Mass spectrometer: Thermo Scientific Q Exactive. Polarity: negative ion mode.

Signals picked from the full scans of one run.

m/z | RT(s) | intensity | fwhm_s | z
203.056 | 542 | 6.5e4 | 36 | -
145.014 | 542 | 3.0e4 | 27 | -
175.025 | 543 | 8.4e4 | 17 | -
161.046 | 543 | 2.8e5 | 11 | 1
140.964 | 543 | 2.3e5 | 4 | -
191.056 | 544 | 7.5e4 | 22 | -
115.004 | 545 | 2.1e5 | 33 | -
131.035 | 545 | 2.6e5 | 11 | 1
189.040 | 545 | 6.5e4 | 24 | -
297.107 | 545 | 3.9e4 | 9 | -
83.050 | 545 | 3.0e4 | 8 | -
275.125 | 546 | 3.3e5 | 7 | 1
304.061 | 546 | 4.6e4 | 6 | -
96.976 | 547 | 1.4e5 | 31 | -
122.031 | 547 | 4.3e4 | 39 | -
98.972 | 547 | 1.7e5 | 16 | -
123.027 | 548 | 1.7e5 | 43 | -
177.040 | 548 | 6.8e4 | 20 | -
141.070 | 549 | 2.2e5 | 6 | -
148.033 | 549 | 3.6e4 | 19 | -
205.035 | 550 | 3.6e4 | 15 | -
140.963 | 550 | 2.2e5 | 6 | -
179.038 | 551 | 2.6e5 | 24 | -
198.954 | 551 | 4.4e4 | 51 | -
125.855 | 553 | 3.1e4 | 9 | -
166.975 | 554 | 2.5e5 | 8 | -
123.946 | 555 | 4.5e4 | 18 | -
125.945 | 555 | 3.5e4 | 21 | -
83.050 | 556 | 3.0e4 | 6 | -
140.964 | 557 | 2.0e5 | 7 | -
156.895 | 557 | 4.0e4 | 16 | -
123.947 | 557 | 4.0e4 | 4 | -
119.077 | 557 | 3.3e4 | 4 | -
448.004 | 557 | 3.2e4 | 15 | -
252.486 | 558 | 3.3e5 | 6 | -
505.979 | 558 | 1.2e5 | 6 | -
252.988 | 558 | 3.1e4 | 6 | -
162.893 | 558 | 6.0e4 | 18 | -
83.001 | 558 | 4.5e4 | 11 | -
160.893 | 558 | 4.4e4 | 14 | -
123.858 | 558 | 4.4e4 | 11 | -
159.894 | 558 | 4.1e4 | 12 | -
182.922 | 560 | 3.1e4 | 7 | -
118.994 | 561 | 3.5e4 | 11 | -
338.066 | 562 | 3.8e4 | 7 | -
141.071 | 562 | 2.1e5 | 13 | -
410.563 | 563 | 7.1e4 | 6 | 2
125.855 | 565 | 2.9e4 | 28 | -
141.071 | 566 | 2.2e5 | 22 | -
425.081 | 567 | 7.0e4 | 14 | -
171.911 | 567 | 4.8e4 | 17 | -
144.916 | 568 | 5.6e4 | 12 | -
141.070 | 568 | 1.8e5 | 5 | -
136.892 | 568 | 1.5e5 | 13 | -
135.895 | 568 | 5.6e4 | 13 | -
83.001 | 568 | 4.0e4 | 10 | -
117.929 | 569 | 3.0e5 | 14 | -
118.927 | 569 | 7.6e4 | 14 | -
156.945 | 569 | 7.0e4 | 14 | -
162.931 | 569 | 4.1e4 | 13 | -
116.889 | 569 | 3.0e4 | 8 | -
162.934 | 569 | 2.8e4 | 13 | -
114.934 | 570 | 1.5e5 | 13 | -
236.953 | 570 | 3.7e4 | 19 | -
118.993 | 570 | 3.1e4 | 10 | -
174.934 | 570 | 4.2e4 | 16 | -
204.942 | 570 | 3.3e4 | 11 | -
161.914 | 571 | 7.1e4 | 19 | -
142.925 | 571 | 7.1e4 | 13 | -
100.926 | 571 | 7.0e4 | 14 | -
160.938 | 571 | 4.2e4 | 6 | -
156.999 | 572 | 6.5e4 | 45 | -
194.906 | 572 | 2.3e5 | 17 | -
115.921 | 572 | 7.8e4 | 17 | -
289.115 | 573 | 4.4e4 | 8 | -
140.963 | 576 | 2.2e5 | 15 | 1
83.001 | 577 | 4.7e4 | 66 | -
118.993 | 577 | 4.0e4 | 66 | -
387.551 | 579 | 4.9e4 | 12 | -
83.049 | 579 | 4.7e4 | 16 | -
123.947 | 579 | 3.4e4 | 22 | -
744.084 | 580 | 1.3e5 | 7 | 1
113.025 | 580 | 1.1e5 | 20 | -
601.009 | 580 | 7.3e4 | 6 | 1
402.995 | 581 | 3.1e5 | 6 | 1
300.001 | 581 | 4.2e4 | 6 | -
196.895 | 581 | 1.2e5 | 15 | -
175.025 | 581 | 1.1e5 | 8 | -
115.004 | 581 | 7.7e4 | 31 | -
323.029 | 581 | 4.1e4 | 5 | -
156.999 | 583 | 5.5e4 | 5 | -
97.000 | 583 | 1.8e5 | 7 | -
96.939 | 583 | 1.7e5 | 5 | -
148.906 | 583 | 1.1e5 | 5 | -
259.022 | 584 | 1.4e5 | 10 | 1
265.042 | 584 | 3.9e4 | 9 | -
140.963 | 585 | 2.1e5 | 9 | -
184.986 | 586 | 9.0e4 | 39 | -
78.936 | 586 | 5.6e4 | 29 | -
78.982 | 586 | 4.6e4 | 7 | -
254.959 | 587 | 3.5e4 | 42 | -
148.906 | 588 | 1.0e5 | 7 | -
78.937 | 588 | 5.2e4 | 13 | -
118.994 | 588 | 3.3e4 | 16 | -
96.939 | 588 | 2.1e5 | 12 | -
98.974 | 588 | 1.4e5 | 46 | -
111.009 | 589 | 2.3e5 | 48 | 1
314.905 | 589 | 1.2e5 | 32 | -
217.016 | 589 | 5.0e4 | 27 | -
96.960 | 591 | 2.6e5 | 3 | -
97.000 | 591 | 2.1e5 | 7 | -
159.965 | 591 | 1.3e5 | 48 | -
179.038 | 592 | 2.7e5 | 62 | -
176.936 | 592 | 2.5e5 | 35 | -
273.002 | 592 | 7.6e4 | 10 | -
252.491 | 592 | 7.1e4 | 20 | -
412.882 | 592 | 4.3e4 | 27 | -
238.910 | 592 | 3.8e4 | 36 | -
254.913 | 592 | 3.3e4 | 31 | -
294.993 | 592 | 3.1e4 | 25 | -
434.864 | 593 | 3.7e4 | 26 | -
80.963 | 594 | 3.3e4 | 47 | -
216.928 | 594 | 3.1e5 | 38 | -
625.947 | 594 | 2.9e4 | 16 | -
97.000 | 595 | 2.1e5 | 11 | -
174.947 | 595 | 1.6e5 | 53 | -
148.906 | 595 | 1.1e5 | 4 | -
198.918 | 595 | 6.7e4 | 37 | -
196.976 | 595 | 3.6e4 | 27 | -
140.977 | 595 | 3.3e4 | 46 | -
456.846 | 595 | 3.0e4 | 30 | -
96.939 | 595 | 2.1e5 | 7 | -
140.963 | 595 | 2.0e5 | 7 | -
96.960 | 597 | 2.1e5 | 5 | -
292.923 | 597 | 6.4e4 | 26 | -
507.992 | 597 | 3.1e4 | 18 | -
527.970 | 598 | 5.7e4 | 22 | -
120.988 | 598 | 2.9e4 | 75 | -
148.906 | 600 | 9.9e4 | 4 | -
298.931 | 600 | 7.6e4 | 42 | -
156.999 | 600 | 6.9e4 | 17 | -
83.001 | 601 | 4.1e4 | 6 | -
121.039 | 602 | 2.9e4 | 8 | -
164.021 | 602 | 5.3e4 | 43 | -
96.939 | 603 | 1.8e5 | 7 | -
336.887 | 603 | 9.6e4 | 33 | -
140.964 | 603 | 2.0e5 | 4 | -
97.000 | 604 | 1.8e5 | 5 | -
78.981 | 604 | 4.9e4 | 24 | -
148.906 | 605 | 9.7e4 | 5 | -
97.000 | 606 | 1.8e5 | 4 | -
96.960 | 608 | 1.8e5 | 5 | -
97.000 | 609 | 1.7e5 | 4 | -
156.998 | 610 | 6.3e4 | 10 | -
78.937 | 611 | 3.8e4 | 12 | -
118.994 | 611 | 2.9e4 | 14 | -
83.001 | 613 | 3.8e4 | 12 | -
148.906 | 614 | 1.1e5 | 10 | -
402.995 | 614 | 3.3e4 | 24 | -
121.032 | 615 | 7.7e4 | 23 | -
378.013 | 616 | 3.5e4 | 18 | -
280.036 | 616 | 2.3e5 | 24 | -
482.961 | 616 | 7.5e4 | 28 | -
399.994 | 616 | 3.5e4 | 24 | -
96.960 | 618 | 1.9e5 | 4 | -
115.004 | 618 | 6.4e4 | 3 | -
242.200 | 618 | 3.3e4 | 26 | -
148.906 | 620 | 9.5e4 | 5 | -
241.959 | 620 | 3.3e4 | 33 | -
122.985 | 621 | 9.9e4 | 32 | -
83.049 | 622 | 3.9e4 | 14 | -
78.937 | 622 | 3.4e4 | 13 | -
148.906 | 622 | 9.6e4 | 3 | -
324.083 | 623 | 4.8e4 | 27 | -
141.071 | 624 | 2.2e5 | 51 | -
169.046 | 624 | 7.6e4 | 28 | -
141.070 | 625 | 1.3e5 | 4 | -
121.032 | 625 | 7.4e4 | 8 | -
157.872 | 627 | 3.0e4 | 49 | -
156.998 | 627 | 7.0e4 | 17 | -
148.906 | 628 | 1.1e5 | 6 | -
362.039 | 628 | 3.8e4 | 25 | -
305.069 | 630 | 2.5e5 | 15 | -
333.029 | 630 | 2.3e5 | 12 | -
334.026 | 630 | 1.2e5 | 12 | -
182.922 | 630 | 3.9e4 | 15 | -
174.108 | 630 | 3.8e4 | 30 | -
121.039 | 630 | 3.2e4 | 33 | -
671.055 | 630 | 3.0e4 | 9 | -
633.127 | 631 | 4.9e4 | 12 | -
119.077 | 631 | 4.1e4 | 43 | -
83.001 | 631 | 3.8e4 | 13 | -
157.872 | 631 | 3.1e4 | 115 | -
179.038 | 632 | 2.6e5 | 16 | -
141.070 | 632 | 1.7e5 | 8 | -
121.032 | 632 | 6.5e4 | 3 | -
305.571 | 633 | 6.2e4 | 13 | -
333.531 | 633 | 4.9e4 | 12 | -
115.004 | 634 | 6.7e4 | 26 | -
121.032 | 634 | 6.6e4 | 9 | -
148.906 | 635 | 1.1e5 | 11 | -
140.964 | 636 | 2.1e5 | 6 | -
96.939 | 636 | 1.1e5 | 8 | -
118.994 | 636 | 3.8e4 | 35 | -
123.858 | 636 | 3.5e4 | 14 | -
120.987 | 636 | 2.8e4 | 85 | -
742.068 | 636 | 1.3e5 | 10 | 1
121.032 | 637 | 6.3e4 | 6 | -
97.000 | 638 | 9.4e4 | 7 | -
156.998 | 638 | 6.6e4 | 5 | -
123.946 | 638 | 2.9e4 | 15 | -
141.071 | 639 | 1.8e5 | 2 | -
96.939 | 639 | 9.4e4 | 4 | -
226.801 | 639 | 3.2e4 | 54 | -
141.056 | 642 | 3.2e4 | 22 | -
97.000 | 643 | 8.6e4 | 8 | -
156.998 | 643 | 6.5e4 | 6 | -
121.039 | 643 | 3.1e4 | 17 | -
148.906 | 643 | 9.5e4 | 7 | -
105.955 | 646 | 7.0e4 | 4 | -
148.906 | 648 | 7.8e4 | 4 | -
156.999 | 648 | 6.3e4 | 18 | -
83.049 | 648 | 4.4e4 | 68 | -
105.955 | 649 | 6.1e4 | 6 | -
140.963 | 651 | 2.0e5 | 11 | -
96.939 | 651 | 8.3e4 | 15 | -
105.955 | 654 | 6.6e4 | 5 | -
140.964 | 654 | 1.8e5 | 4 | -
148.906 | 654 | 8.7e4 | 13 | -
423.030 | 655 | 4.0e4 | 24 | -
97.001 | 658 | 7.2e4 | 11 | -
105.955 | 659 | 6.4e4 | 8 | -
141.071 | 662 | 2.1e5 | 9 | -
535.084 | 666 | 4.8e4 | 18 | 2
122.033 | 668 | 1.8e5 | 18 | -
141.071 | 669 | 1.9e5 | 8 | -
140.963 | 673 | 2.0e5 | 3 | -
105.955 | 674 | 6.4e4 | 16 | -
97.000 | 674 | 6.2e4 | 28 | -
148.906 | 676 | 7.9e4 | 4 | -
122.033 | 676 | 1.6e5 | 16 | -
140.963 | 678 | 2.0e5 | 28 | -
148.906 | 678 | 7.7e4 | 4 | -
156.998 | 678 | 6.6e4 | 21 | -
141.071 | 680 | 2.0e5 | 9 | -
105.955 | 681 | 6.8e4 | 6 | -
96.939 | 683 | 6.3e4 | 25 | -
118.993 | 683 | 3.7e4 | 43 | -
148.906 | 683 | 7.9e4 | 15 | -
227.101 | 684 | 8.2e4 | 43 | -
141.071 | 685 | 1.9e5 | 9 | -
265.057 | 686 | 3.6e4 | 40 | -
156.998 | 689 | 6.6e4 | 9 | -
181.947 | 691 | 4.3e4 | 300 | -
140.964 | 693 | 1.4e5 | 3 | -
105.955 | 694 | 6.5e4 | 14 | -
156.998 | 697 | 6.9e4 | 13 | -
141.070 | 698 | 1.9e5 | 15 | -
122.033 | 698 | 1.8e5 | 18 | -
121.039 | 698 | 3.1e4 | 25 | -
148.906 | 700 | 7.4e4 | 6 | -
105.955 | 702 | 6.4e4 | 6 | -
83.001 | 702 | 4.1e4 | 23 | -
118.994 | 702 | 3.0e4 | 30 | -
148.906 | 702 | 7.7e4 | 6 | -
140.964 | 704 | 1.8e5 | 8 | -
105.955 | 704 | 6.1e4 | 5 | -
105.955 | 710 | 6.3e4 | 4 | -
98.974 | 710 | 2.9e4 | 8 | -
182.922 | 711 | 2.8e4 | 8 | -
156.998 | 712 | 6.3e4 | 11 | -
122.033 | 713 | 1.8e5 | 11 | -
148.906 | 713 | 8.1e4 | 8 | -
123.989 | 715 | 6.7e4 | 154 | -
140.963 | 715 | 1.9e5 | 3 | -
98.974 | 715 | 2.9e4 | 13 | -
140.964 | 717 | 1.4e5 | 9 | -
148.906 | 717 | 6.8e4 | 3 | -
105.955 | 717 | 6.3e4 | 7 | -
96.939 | 717 | 3.9e4 | 6 | -
141.071 | 719 | 1.9e5 | 6 | 1
148.906 | 719 | 6.8e4 | 3 | -
83.049 | 719 | 4.3e4 | 17 | -
118.993 | 721 | 3.3e4 | 4 | -
141.071 | 722 | 1.7e5 | 5 | -
97.001 | 722 | 4.0e4 | 4 | -
119.077 | 722 | 2.9e4 | 4 | -
140.963 | 724 | 1.9e5 | 13 | -
148.906 | 725 | 6.8e4 | 3 | -
140.964 | 726 | 7.5e4 | 3 | -
122.033 | 727 | 1.7e5 | 12 | -
119.076 | 727 | 3.5e4 | 6 | -
143.991 | 730 | 8.2e4 | 115 | -
105.955 | 732 | 5.5e4 | 8 | -
140.963 | 737 | 1.9e5 | 8 | 1
148.906 | 737 | 7.5e4 | 11 | -
105.955 | 737 | 5.1e4 | 6 | -
141.071 | 739 | 2.0e5 | 13 | -
148.906 | 740 | 7.8e4 | 4 | -
141.070 | 741 | 2.0e5 | 3 | -
119.077 | 741 | 3.3e4 | 13 | -
156.998 | 743 | 7.3e4 | 30 | -
140.963 | 744 | 2.1e5 | 3 | 1
83.001 | 744 | 4.9e4 | 12 | -
118.993 | 744 | 3.6e4 | 23 | -
96.939 | 744 | 5.1e4 | 12 | -
105.955 | 745 | 6.7e4 | 7 | -
83.049 | 746 | 4.9e4 | 21 | -
119.077 | 746 | 3.8e4 | 21 | -
141.071 | 747 | 2.2e5 | 2 | 1
97.000 | 747 | 5.2e4 | 19 | -
217.108 | 747 | 3.4e4 | 15 | -
148.906 | 748 | 7.8e4 | 8 | -
105.955 | 749 | 7.0e4 | 4 | -
141.070 | 750 | 2.2e5 | 3 | -
140.963 | 751 | 2.2e5 | 4 | 1
156.998 | 751 | 7.0e4 | 6 | -
105.955 | 752 | 7.4e4 | 3 | -
140.964 | 754 | 2.2e5 | 9 | -
122.033 | 754 | 1.9e5 | 4 | -
143.916 | 754 | 1.5e5 | 47 | -
105.955 | 754 | 7.4e4 | 5 | -
200.955 | 754 | 4.0e4 | 247 | -
99.926 | 756 | 1.9e5 | 48 | -
122.033 | 756 | 1.7e5 | 6 | -
246.981 | 757 | 6.0e4 | 94 | -
118.994 | 757 | 5.0e4 | 21 | -
141.071 | 757 | 2.2e5 | 12 | -
224.916 | 757 | 3.1e4 | 88 | -
140.963 | 760 | 2.3e5 | 4 | 1
141.070 | 760 | 1.3e5 | 3 | -
181.009 | 760 | 1.0e5 | 129 | -
83.001 | 760 | 4.3e4 | 21 | -
148.906 | 761 | 8.4e4 | 8 | -
270.942 | 761 | 2.9e4 | 63 | -
282.958 | 761 | 8.5e4 | 140 | -
105.955 | 761 | 7.0e4 | 5 | -
156.998 | 762 | 7.2e4 | 3 | -
162.960 | 762 | 6.2e4 | 94 | -
148.906 | 763 | 7.3e4 | 2 | -
299.006 | 765 | 3.2e4 | 46 | -
148.906 | 765 | 7.8e4 | 7 | -
228.932 | 766 | 3.2e4 | 81 | -
141.071 | 767 | 2.0e5 | 9 | -
105.955 | 767 | 7.6e4 | 8 | -
122.033 | 767 | 1.7e5 | 21 | -
204.971 | 767 | 7.9e4 | 93 | -
83.001 | 767 | 3.4e4 | 16 | -
121.039 | 768 | 3.4e4 | 18 | -
141.070 | 769 | 1.7e5 | 4 | -
260.976 | 769 | 1.0e5 | 297 | -
132.982 | 769 | 4.0e4 | 40 | -
191.056 | 772 | 7.0e4 | 27 | -
177.040 | 772 | 5.7e4 | 16 | -
115.004 | 773 | 9.2e4 | 39 | -
105.955 | 773 | 6.5e4 | 24 | -
96.939 | 774 | 5.8e4 | 13 | -
140.963 | 774 | 1.6e5 | 14 | -
98.972 | 774 | 4.9e4 | 11 | -
148.033 | 775 | 4.3e4 | 14 | -
189.040 | 775 | 3.3e4 | 16 | -
148.907 | 776 | 5.7e4 | 139 | -
83.049 | 776 | 3.8e4 | 16 | -
175.025 | 777 | 3.3e4 | 9 | -
98.956 | 778 | 3.0e4 | 10 | -
156.999 | 779 | 8.0e4 | 9 | -
97.000 | 781 | 7.8e4 | 9 | -
192.023 | 781 | 7.5e4 | 18 | 1
114.934 | 782 | 4.5e4 | 14 | -
118.927 | 782 | 2.9e4 | 9 | -
158.939 | 782 | 3.1e5 | 11 | -
194.906 | 782 | 2.0e5 | 9 | -
160.935 | 782 | 1.5e5 | 11 | -
134.895 | 783 | 1.7e5 | 13 | -
159.939 | 783 | 7.9e4 | 9 | -
136.892 | 783 | 5.5e4 | 12 | -
159.965 | 783 | 3.7e4 | 25 | -
195.906 | 783 | 3.3e4 | 6 | -
236.953 | 783 | 2.8e4 | 8 | -
117.929 | 784 | 1.0e5 | 12 | -
111.009 | 784 | 9.7e4 | 28 | -
156.999 | 784 | 8.7e4 | 7 | -
115.921 | 784 | 3.9e4 | 9 | -
198.918 | 784 | 3.5e4 | 21 | -
196.895 | 784 | 2.8e4 | 11 | -
336.887 | 784 | 4.1e4 | 26 | -
96.939 | 785 | 8.9e4 | 8 | -
194.946 | 786 | 1.3e5 | 30 | -
141.071 | 787 | 1.5e5 | 4 | -
98.974 | 787 | 5.3e4 | 66 | -
174.947 | 789 | 1.2e5 | 46 | -
156.998 | 789 | 7.8e4 | 3 | -
176.936 | 789 | 5.8e4 | 27 | -
314.906 | 789 | 3.8e4 | 27 | -
96.939 | 789 | 8.4e4 | 8 | -
141.070 | 790 | 1.6e5 | 6 | -
122.033 | 790 | 1.6e5 | 10 | -
140.964 | 791 | 1.8e5 | 6 | -
118.994 | 791 | 7.5e4 | 8 | -
119.076 | 791 | 4.8e4 | 11 | -
